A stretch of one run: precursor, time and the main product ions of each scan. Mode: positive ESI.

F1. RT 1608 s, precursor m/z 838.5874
(823.529,701), (822.523,877), (822.458,736), (752.685,736), (688.466,806), (687.463,911), (680.645,946), (677.427,894), (564.195,929), (518.185,789)
(510.331,701), (487.344,771), (475.370,754), (425.210,999), (421.293,841), (417.267,754), (386.284,718), (323.978,718), (301.224,736), (276.111,754)
(265.097,946), (263.090,684)

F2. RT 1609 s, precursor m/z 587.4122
(574.405,131), (573.402,999), (529.378,50), (485.336,57), (467.323,69), (447.262,139), (441.309,31), (403.235,31), (359.205,41), (336.269,33)
(335.258,274), (317.246,66), (315.182,51), (309.194,45), (305.258,51), (297.174,29), (292.233,39), (291.229,533), (133.080,67), (121.064,141)
(103.047,54), (91.047,45)

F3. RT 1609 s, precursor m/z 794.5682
(794.564,999), (779.501,40), (778.534,89), (777.542,127), (702.499,40), (701.489,44), (675.095,48), (643.444,56), (608.552,41), (607.570,124)
(606.548,480), (605.554,521), (548.016,45), (524.474,43), (523.473,71), (447.286,77), (389.269,43), (349.254,47), (340.301,38), (335.250,59)
(315.179,44), (314.262,41)

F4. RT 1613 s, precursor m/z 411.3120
(409.291,151), (397.298,336), (393.341,68), (356.320,98), (351.228,70), (335.266,225), (305.243,74), (291.227,378), (277.197,56), (271.295,50)
(271.149,999), (261.239,58), (135.073,87), (133.076,60), (121.068,137), (119.090,55), (119.037,49), (118.073,159), (108.092,56), (105.059,95)
(103.050,132), (92.049,50)

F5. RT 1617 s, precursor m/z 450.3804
(448.367,137), (433.346,130), (414.282,72), (410.236,55), (409.293,53), (387.319,88), (377.287,58), (369.319,60), (361.287,79), (358.108,62)
(335.273,55), (317.233,62), (309.200,53), (308.237,52), (291.221,88), (289.208,69), (147.156,61), (146.160,76), (145.123,999), (136.064,62)
(132.052,52), (127.102,60)

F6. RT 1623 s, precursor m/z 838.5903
(838.585,999), (823.602,36), (822.558,243), (821.570,77), (746.524,79), (745.503,78), (680.635,49), (567.245,39), (512.350,35), (487.402,38)
(441.307,63), (441.171,57), (438.301,34), (437.306,43), (425.234,99), (379.287,36), (377.268,36), (343.191,35), (292.244,42), (291.351,46)
(291.225,114), (105.065,44)

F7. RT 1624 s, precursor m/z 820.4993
(820.498,662), (805.448,229), (804.472,362), (803.453,146), (701.393,162), (700.412,337), (595.337,148), (537.475,117), (426.204,111), (425.207,148)
(423.310,120), (404.235,262), (403.226,999), (374.216,134), (367.245,119), (361.219,163), (353.229,123), (329.162,520), (309.192,117), (129.019,200)
(106.069,266), (105.064,839)

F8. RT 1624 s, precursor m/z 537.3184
(537.318,999), (535.470,8), (535.322,39), (521.307,5), (325.274,7)

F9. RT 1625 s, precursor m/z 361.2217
(359.129,355), (358.344,512), (344.265,999), (344.161,407), (343.986,131), (329.183,368), (327.331,394), (323.247,355), (318.255,342), (317.231,434)
(313.200,578), (288.101,512), (287.193,342), (281.240,250), (271.958,210), (268.167,421), (249.201,355), (129.016,447), (105.023,421), (93.130,355)
(91.055,526), (90.037,473)

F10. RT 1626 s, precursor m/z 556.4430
(556.445,357), (543.390,686), (541.407,71), (540.417,292), (539.412,999), (495.388,71), (451.371,71), (403.235,415), (399.239,61), (372.233,103)
(371.229,411), (355.203,70), (349.280,149), (327.201,87), (321.246,76), (315.189,80), (305.245,296), (301.269,178), (291.233,151), (261.214,65)
(133.083,141), (121.062,83)

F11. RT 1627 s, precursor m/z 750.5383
(750.534,999), (748.564,35), (747.562,23), (734.509,47), (733.506,136), (715.482,14), (658.450,39), (657.455,90), (617.443,14), (599.420,67)
(425.226,25), (385.311,17), (384.313,46), (367.264,27), (317.258,14), (299.184,22), (292.237,14), (291.235,47), (277.219,19), (273.220,15)
(147.078,15), (121.063,30)

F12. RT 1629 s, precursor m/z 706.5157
(706.507,999), (704.522,34), (703.543,25), (690.483,82), (689.481,194), (631.442,61), (614.431,52), (613.431,141), (555.369,76), (488.291,20)
(487.278,46), (425.221,20), (355.274,20), (335.260,34), (321.235,30), (313.197,21), (292.230,20), (291.231,78), (279.157,19), (273.211,22)
(131.068,20), (121.066,36)

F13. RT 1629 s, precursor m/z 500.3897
(500.392,797), (486.344,85), (485.341,581), (457.347,82), (456.327,73), (455.339,360), (435.355,126), (417.336,75), (400.322,93), (399.324,139)
(360.202,76), (359.202,372), (331.261,90), (329.191,118), (315.177,307), (311.183,130), (292.234,179), (291.231,999), (261.226,73), (121.061,176)
(107.079,78), (103.053,82)

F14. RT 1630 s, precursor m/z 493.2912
(493.292,999), (491.296,47), (490.370,7), (452.135,6), (411.396,5), (367.270,8), (357.138,6), (325.285,8), (309.184,6), (291.208,9)
(273.181,7), (117.081,6), (115.062,6)

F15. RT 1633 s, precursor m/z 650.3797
(648.467,999), (634.452,20), (633.449,102), (632.446,379), (631.441,793), (587.408,39), (543.384,23), (492.285,56), (491.283,188), (453.252,62)
(447.254,21), (350.273,30), (349.271,112), (331.262,26), (309.192,28), (306.251,47), (305.247,209), (287.237,28), (261.218,52), (135.084,23)
(133.083,119), (121.063,103)

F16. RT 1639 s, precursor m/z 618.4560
(618.449,999), (616.447,69), (602.423,263), (601.430,678), (543.384,107), (526.385,149), (525.378,487), (485.357,105), (475.283,67), (400.232,123)
(399.233,321), (359.207,74), (355.220,70), (335.257,220), (323.196,70), (317.250,109), (313.197,112), (293.170,73), (292.236,75), (291.229,672)
(273.231,81), (121.066,84)

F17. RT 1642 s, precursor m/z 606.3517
(604.440,668), (589.418,111), (588.415,442), (587.413,999), (543.385,44), (499.360,36), (449.266,34), (448.260,140), (447.258,418), (409.224,42)
(403.239,41), (359.203,41), (350.276,42), (349.273,162), (306.250,79), (305.247,367), (287.236,35), (261.216,40), (135.081,33), (133.085,160)
(121.063,138), (105.068,33)

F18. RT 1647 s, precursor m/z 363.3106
(361.257,945), (347.296,432), (347.089,608), (346.308,608), (345.236,999), (329.081,527), (316.190,540), (315.105,716), (311.220,162), (302.855,203)
(300.162,405), (295.950,189), (290.156,486), (287.229,783), (287.062,311), (277.228,459), (147.119,405), (136.070,527), (133.104,432), (128.909,216)
(113.056,311), (96.030,500)

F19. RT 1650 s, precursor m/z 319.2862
(317.244,437), (317.056,458), (316.772,166), (303.229,125), (300.285,749), (275.176,500), (271.138,812), (261.225,603), (259.221,583), (259.114,874)
(236.188,833), (120.053,812), (99.034,999), (89.062,791)

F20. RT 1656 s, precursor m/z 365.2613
(365.259,999), (363.259,40), (349.236,28), (348.245,27), (347.334,22), (332.281,28), (319.211,37), (310.223,23), (309.210,81), (305.198,22)
(297.298,32), (297.189,148), (297.071,22), (291.220,36), (287.307,21), (258.168,23), (159.113,20), (137.125,32), (116.040,20), (107.042,43)
(105.071,25), (103.060,25)

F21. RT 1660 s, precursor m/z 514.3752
(500.365,168), (499.361,839), (373.221,186), (360.213,100), (359.210,999), (356.217,66), (355.211,360), (349.275,102), (335.252,114), (315.182,95)
(306.243,72), (305.245,464), (291.234,265), (277.210,63), (271.151,112), (133.076,75), (121.062,196), (107.049,73), (105.067,168), (103.051,81)
(101.058,71), (91.047,138)

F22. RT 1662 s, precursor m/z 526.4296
(526.430,243), (523.369,56), (513.382,88), (511.397,80), (510.402,229), (509.405,875), (508.352,50), (389.263,79), (358.297,52), (357.274,119)
(355.204,56), (345.227,101), (328.194,131), (327.204,999), (315.291,102), (311.177,137), (293.179,91), (291.230,308), (289.214,61), (283.175,99)
(105.064,56), (91.043,53)

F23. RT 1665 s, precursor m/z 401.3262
(399.321,45), (383.308,38), (366.315,121), (365.307,550), (347.300,126), (296.229,185), (295.225,999), (291.244,222), (282.256,29), (281.212,38)
(278.223,158), (277.212,735), (273.217,27), (259.200,47), (119.082,26), (113.086,34), (109.079,34), (106.071,29), (105.063,49), (103.045,27)
(95.076,115), (91.047,44)

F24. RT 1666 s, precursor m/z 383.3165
(365.305,24), (295.231,26), (292.233,156), (291.230,999), (278.213,27), (277.215,46), (165.092,89), (147.083,26), (121.063,558), (119.048,101)
(117.068,30), (107.051,125), (105.066,120), (104.059,39), (103.049,222), (95.079,32), (94.062,32), (93.060,87), (91.048,179)

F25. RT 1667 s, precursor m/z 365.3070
(363.284,250), (348.271,166), (347.307,260), (336.884,161), (335.237,213), (327.276,161), (325.214,166), (323.171,250), (318.153,224), (309.157,224)
(296.240,187), (295.313,203), (295.219,801), (281.185,208), (280.236,172), (279.193,411), (278.186,172), (277.212,999), (125.097,193), (121.098,203)
(107.041,245), (97.093,193)

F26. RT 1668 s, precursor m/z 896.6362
(883.474,421), (882.531,608), (825.665,285), (765.453,376), (746.466,360), (549.129,330), (540.390,300), (499.331,323), (498.356,285), (492.441,300)
(462.245,346), (439.251,330), (424.318,766), (423.419,330), (423.285,999), (353.236,376), (345.308,346), (337.099,398), (325.128,308), (324.210,360)
(280.175,308), (117.080,436)

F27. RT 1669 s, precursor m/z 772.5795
(772.581,779), (757.531,36), (756.517,98), (755.549,82), (740.225,48), (603.537,87), (541.401,41), (458.054,38), (425.312,140), (424.308,190)
(423.308,999), (409.316,45), (389.294,38), (374.315,66), (373.120,50), (341.292,46), (331.244,38), (315.237,66), (309.214,36), (287.266,36)
(136.068,57), (97.056,40)

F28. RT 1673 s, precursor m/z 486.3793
(470.357,131), (469.346,459), (349.264,62), (345.276,66), (335.253,187), (330.199,54), (329.195,358), (315.179,88), (311.182,280), (306.249,222)
(305.245,999), (293.176,86), (292.234,54), (291.230,269), (287.233,78), (267.160,81), (261.225,81), (133.087,89), (121.062,189), (119.071,63)
(105.067,60), (91.048,117)

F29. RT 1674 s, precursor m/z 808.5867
(808.576,999), (794.514,77), (793.544,118), (792.548,130), (791.543,145), (658.459,149), (657.453,136), (618.412,42), (473.322,41), (440.282,41)
(428.270,48), (423.321,90), (394.244,48), (367.250,48), (357.135,46), (335.257,110), (305.236,46), (300.256,39), (299.180,40), (291.223,50)
(277.204,76), (107.083,56)

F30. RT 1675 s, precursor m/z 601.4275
(599.370,553), (598.349,248), (587.414,967), (586.428,360), (585.390,268), (584.337,187), (569.430,256), (468.361,179), (448.284,230), (447.255,999)
(441.319,227), (415.248,386), (337.211,184), (335.248,253), (315.236,498), (305.264,544), (292.231,671), (291.226,809), (265.132,190), (133.085,415)
(107.041,245), (105.069,533)

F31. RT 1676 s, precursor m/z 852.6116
(838.488,661), (836.584,999), (835.661,317), (768.470,324), (702.480,386), (701.492,434), (664.452,317), (610.984,338), (596.417,379), (502.209,427)
(498.262,317), (444.222,758), (426.320,475), (423.300,668), (373.247,544), (335.239,317), (315.264,351), (305.181,338), (293.240,406), (292.234,482)
(291.218,950), (121.067,510)

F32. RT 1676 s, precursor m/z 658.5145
(658.509,766), (645.454,908), (642.483,91), (641.471,144), (627.424,67), (569.402,857), (511.361,160), (460.282,210), (459.280,999), (443.264,343)
(423.299,66), (357.227,64), (335.259,467), (333.239,87), (331.264,82), (317.244,169), (299.182,126), (291.232,553), (277.209,67), (273.221,81)
(133.090,104), (121.065,140)

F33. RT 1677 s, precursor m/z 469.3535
(467.385,44), (455.333,268), (453.393,56), (437.330,59), (335.250,48), (329.287,39), (329.189,92), (321.235,61), (315.184,999), (311.188,107)
(305.242,112), (291.227,501), (289.207,58), (287.224,100), (267.160,47), (135.080,70), (122.064,40), (121.060,200), (107.051,77), (105.063,56)
(103.049,104), (91.045,104)

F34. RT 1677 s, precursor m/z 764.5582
(762.524,242), (750.514,113), (748.545,219), (747.514,999), (632.420,211), (631.414,582), (614.440,349), (613.425,931), (602.451,139), (577.490,153)
(555.411,138), (527.409,112), (357.147,134), (335.267,230), (315.244,187), (311.250,114), (293.174,124), (292.221,135), (291.235,396), (289.237,139)
(121.060,150), (107.085,136)

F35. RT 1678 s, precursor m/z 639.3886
(639.384,999), (637.396,24), (636.378,6), (622.407,8), (621.428,12), (602.409,6), (495.444,7), (445.360,10), (444.331,7), (443.359,11)
(429.350,6), (423.345,7), (398.263,6), (397.350,9), (369.350,11), (350.216,6), (332.168,7), (315.242,10), (311.309,7), (255.245,8)
(117.082,7), (95.079,8)

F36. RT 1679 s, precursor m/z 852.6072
(852.600,999), (847.021,124), (839.486,134), (838.524,268), (837.581,260), (837.340,115), (836.601,276), (703.485,147), (702.471,400), (701.478,172)
(644.401,128), (599.408,138), (557.391,132), (470.301,115), (423.331,201), (336.277,149), (293.195,163), (292.226,124), (291.234,475), (273.211,115)
(149.101,155), (121.058,205)

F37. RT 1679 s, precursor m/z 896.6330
(881.627,380), (746.516,581), (726.571,373), (617.398,313), (587.370,336), (586.390,947), (586.156,365), (585.378,500), (536.539,745), (506.273,500)
(499.305,298), (486.273,306), (423.299,410), (354.216,291), (352.206,313), (325.135,999), (292.229,388), (284.109,298), (268.184,291), (135.071,320)
(123.110,313), (117.088,283)

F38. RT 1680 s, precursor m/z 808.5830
(808.576,999), (794.502,38), (793.552,80), (792.540,77), (791.553,144), (676.479,34), (658.473,76), (657.462,79), (648.442,28), (600.419,64)
(599.415,37), (532.325,43), (497.322,89), (335.252,32), (331.254,28), (327.206,28), (323.179,27), (321.236,35), (292.234,30), (291.231,83)
(149.099,36), (107.044,28)

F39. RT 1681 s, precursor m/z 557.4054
(555.547,245), (555.328,700), (543.388,489), (541.445,185), (539.422,176), (525.365,253), (467.353,219), (423.319,195), (409.272,183), (403.233,686)
(371.214,291), (355.212,335), (335.254,388), (321.231,193), (313.259,185), (311.191,219), (305.262,193), (292.239,340), (291.237,999), (289.256,226)
(277.203,209), (121.060,392)

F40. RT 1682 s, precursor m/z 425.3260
(423.307,999), (411.302,78), (409.299,21), (305.243,48), (291.242,44), (285.168,110), (283.172,35), (277.218,67), (271.147,61), (268.115,23)
(135.072,27), (121.060,36), (107.045,50), (105.070,46), (103.047,28), (101.052,24)

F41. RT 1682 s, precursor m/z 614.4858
(614.481,167), (601.429,826), (543.389,75), (525.375,742), (416.260,107), (415.251,428), (399.235,524), (381.226,83), (335.256,216), (333.238,73)
(331.260,83), (323.186,78), (317.245,125), (313.202,151), (293.172,89), (291.231,999), (287.237,70), (273.219,132), (133.085,112), (131.070,109)
(121.061,132), (105.065,69)

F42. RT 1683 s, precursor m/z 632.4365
(632.435,999), (630.439,55), (629.424,20), (618.411,14), (617.436,43), (616.435,19), (615.396,46), (614.437,14), (613.451,29), (489.244,21)
(380.335,22), (355.208,33), (354.240,14), (351.290,20), (336.267,19), (335.251,32), (297.172,17), (292.233,31), (291.230,68), (279.157,19)
(121.064,38), (107.051,21)

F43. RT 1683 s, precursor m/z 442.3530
(426.323,129), (425.325,590), (350.272,60), (349.274,304), (315.165,57), (306.243,134), (305.247,895), (299.199,73), (297.140,101), (292.234,168)
(291.233,687), (289.212,57), (286.164,176), (285.170,999), (271.156,165), (262.230,81), (261.220,467), (121.061,354), (119.079,65), (117.063,104)
(105.067,167), (103.046,135)

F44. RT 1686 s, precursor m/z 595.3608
(595.362,999), (593.363,32), (593.118,6), (592.561,11), (592.419,12), (579.333,6), (577.414,8), (575.405,7), (518.780,6), (451.212,7)
(449.278,6), (445.295,5), (443.001,7), (431.358,5), (413.338,7), (379.329,6), (327.268,6), (309.316,6), (297.238,6), (136.095,5)
(109.095,9), (107.075,6)

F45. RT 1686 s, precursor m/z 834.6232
(834.615,999), (820.449,70), (819.588,77), (818.594,252), (817.580,124), (656.423,40), (636.441,55), (635.364,50), (605.525,43), (603.487,45)
(577.518,93), (549.466,43), (518.194,40), (485.288,61), (441.270,55), (381.221,41), (357.154,42), (343.240,40), (324.189,36), (315.307,55)
(117.052,36), (111.116,40)

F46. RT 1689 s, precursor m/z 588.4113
(588.408,999), (586.438,42), (573.402,46), (572.381,54), (571.372,40), (485.346,95), (447.254,30), (446.252,21), (445.248,64), (435.304,23)
(389.185,20), (359.210,49), (336.268,24), (335.256,108), (313.239,21), (292.229,33), (291.233,134), (279.149,23), (273.226,28), (147.067,20)
(121.064,37), (101.065,21)

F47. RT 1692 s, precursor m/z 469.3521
(467.432,229), (467.296,353), (455.338,341), (452.342,209), (451.330,151), (415.306,168), (411.306,124), (405.281,121), (335.250,133), (329.182,170)
(315.174,258), (311.184,178), (305.252,297), (291.228,999), (277.211,129), (261.217,127), (121.059,320), (119.083,144), (107.059,184), (105.069,189)
(101.060,204), (91.044,126)

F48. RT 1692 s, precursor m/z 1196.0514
(1196.044,223), (775.331,103), (689.287,90), (643.242,84), (603.277,154), (539.201,87), (517.234,178), (499.220,137), (485.208,103), (453.162,107)
(431.197,293), (415.188,96), (413.176,206), (363.153,105), (346.155,193), (345.157,666), (328.144,278), (327.143,999), (277.135,90), (259.116,121)
(173.082,120), (155.075,602)

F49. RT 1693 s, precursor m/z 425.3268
(423.307,999), (407.278,37), (365.186,39), (335.248,32), (291.226,52), (285.176,135), (261.203,42), (121.065,29), (103.057,21), (101.057,47)

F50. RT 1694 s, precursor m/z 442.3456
(426.319,105), (425.324,439), (350.271,68), (349.269,274), (306.248,138), (305.246,567), (301.251,66), (299.180,91), (292.234,157), (291.231,832)
(286.170,147), (285.169,999), (271.151,470), (262.218,76), (261.222,477), (121.059,310), (119.077,96), (118.074,62), (117.073,79), (105.066,109)
(103.050,98), (91.044,127)

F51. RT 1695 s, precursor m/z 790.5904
(790.583,999), (776.587,23), (775.551,55), (774.555,228), (773.573,136), (609.353,18), (606.526,22), (605.545,150), (604.532,221), (603.539,479)
(603.039,19), (592.354,23), (591.346,47), (441.259,25), (425.375,22), (397.252,36), (344.226,19), (339.274,25), (338.192,17), (315.301,39)
(309.201,18), (95.075,31)

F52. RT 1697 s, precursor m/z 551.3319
(551.334,999), (549.330,25), (548.367,10), (511.352,5), (357.166,5)

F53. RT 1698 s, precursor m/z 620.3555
(618.455,903), (603.438,88), (602.431,312), (601.430,720), (526.383,258), (525.378,623), (467.335,117), (423.251,73), (400.240,276), (399.237,999)
(335.256,158), (331.266,79), (313.204,135), (293.177,80), (292.231,153), (291.231,725), (135.080,134), (133.083,119), (131.073,86), (121.063,353)
(107.055,76), (105.066,118)

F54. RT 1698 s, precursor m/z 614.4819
(614.482,438), (601.426,779), (597.458,221), (543.380,68), (525.375,589), (475.289,80), (467.334,135), (416.259,234), (415.253,882), (399.236,999)
(381.226,94), (371.228,77), (335.252,266), (331.265,68), (327.197,82), (317.251,68), (313.199,201), (291.230,720), (273.221,78), (131.072,86)
(121.065,155), (107.052,68)

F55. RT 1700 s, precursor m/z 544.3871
(544.382,999), (542.391,39), (541.427,24), (529.378,85), (528.423,38), (527.350,49), (525.413,40), (486.338,27), (441.317,158), (410.393,26)
(403.262,30), (401.219,166), (359.215,41), (335.254,119), (316.185,47), (315.184,182), (311.197,24), (293.236,30), (292.240,38), (291.230,343)
(105.066,39), (87.040,26)

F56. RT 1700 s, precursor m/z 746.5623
(746.560,999), (744.501,25), (743.466,20), (733.485,21), (731.515,15), (730.541,124), (729.533,239), (685.477,11), (604.387,12), (603.530,22)
(548.318,16), (547.331,54), (455.390,10), (441.268,24), (397.245,14), (359.307,18), (353.214,23), (347.296,13), (315.281,54), (291.226,34)
(271.263,28), (133.082,27)

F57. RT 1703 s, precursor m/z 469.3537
(467.408,249), (455.342,122), (453.332,189), (452.280,139), (434.322,123), (433.317,210), (425.348,108), (415.333,206), (357.137,106), (335.262,139)
(333.253,135), (305.244,156), (292.231,255), (291.232,999), (287.229,197), (283.155,104), (247.201,118), (119.035,160), (107.049,218), (105.079,175)
(104.061,152), (91.052,147)

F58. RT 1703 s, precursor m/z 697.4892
(695.413,999), (694.715,261), (681.467,311), (679.512,265), (591.373,311), (529.295,296), (486.272,261), (441.273,553), (397.239,273), (365.249,261)
(353.218,457), (329.292,311), (328.273,280), (327.758,388), (327.249,269), (326.227,257), (318.205,373), (309.191,561), (287.185,319), (285.284,419)
(263.086,277), (117.087,427)

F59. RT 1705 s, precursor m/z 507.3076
(507.306,999), (505.448,16), (505.327,27), (504.433,7), (504.256,9), (489.365,7), (488.325,7), (487.328,8), (471.354,12), (470.335,17)
(462.391,6), (455.323,7), (443.350,10), (442.333,12), (425.015,7), (413.257,7), (368.239,7), (292.217,8), (291.227,12), (281.349,7)
(272.078,7), (105.087,9)

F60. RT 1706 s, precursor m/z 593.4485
(591.407,999), (590.535,605), (590.405,371), (577.450,514), (577.320,480), (574.407,560), (558.379,365), (557.382,377), (484.344,371), (465.322,377)
(441.338,405), (429.333,457), (416.355,382), (415.260,354), (410.336,525), (407.312,354), (352.239,365), (349.236,457), (321.222,365), (292.238,622)
(287.180,411), (137.124,337)

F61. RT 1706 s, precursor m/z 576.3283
(574.426,225), (558.405,272), (557.401,584), (482.357,218), (481.349,453), (356.214,286), (355.210,999), (337.203,112), (336.262,147), (335.257,481)
(331.261,130), (315.179,87), (305.243,111), (292.234,166), (291.232,614), (269.174,157), (135.079,154), (133.081,194), (131.070,132), (121.062,367)
(107.051,160), (105.066,191)

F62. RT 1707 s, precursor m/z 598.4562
(596.371,695), (595.364,565), (583.438,178), (582.430,133), (581.416,538), (555.373,111), (505.198,67), (447.277,110), (443.314,74), (415.317,89)
(399.250,78), (391.228,79), (387.295,69), (310.186,101), (302.299,75), (299.239,70), (291.230,86), (288.107,82), (256.233,273), (255.240,999)
(133.083,67), (95.076,78)

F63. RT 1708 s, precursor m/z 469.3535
(467.396,309), (467.336,270), (455.350,175), (443.271,78), (437.343,71), (428.122,78), (397.289,74), (381.305,75), (336.252,125), (335.268,188)
(333.255,92), (321.251,80), (292.223,136), (291.236,999), (287.241,74), (277.214,133), (137.127,74), (121.062,169), (105.061,339), (104.055,118)
(103.043,151), (91.051,105)

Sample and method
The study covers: Salinispora, Pseudomonas stutzeri, Pseudomonas plecoglossicida, Bacillus velezensis
Instrument: micrOTOF-Q II
Study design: Marine bacterial isolates were grown in A1 liquid medium and extracted with ethyl acetate for molecular networking. The runs cover different isolates plus a medium control.
Preparation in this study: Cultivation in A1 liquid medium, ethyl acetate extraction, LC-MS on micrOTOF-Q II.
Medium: A1 liquid medium
Extract: ethyl acetate
Material: culture extract
Study: Dataset Creation from GNPS Molcular Networking - LOTE03
Keywords: Marine, Bacteria
Repository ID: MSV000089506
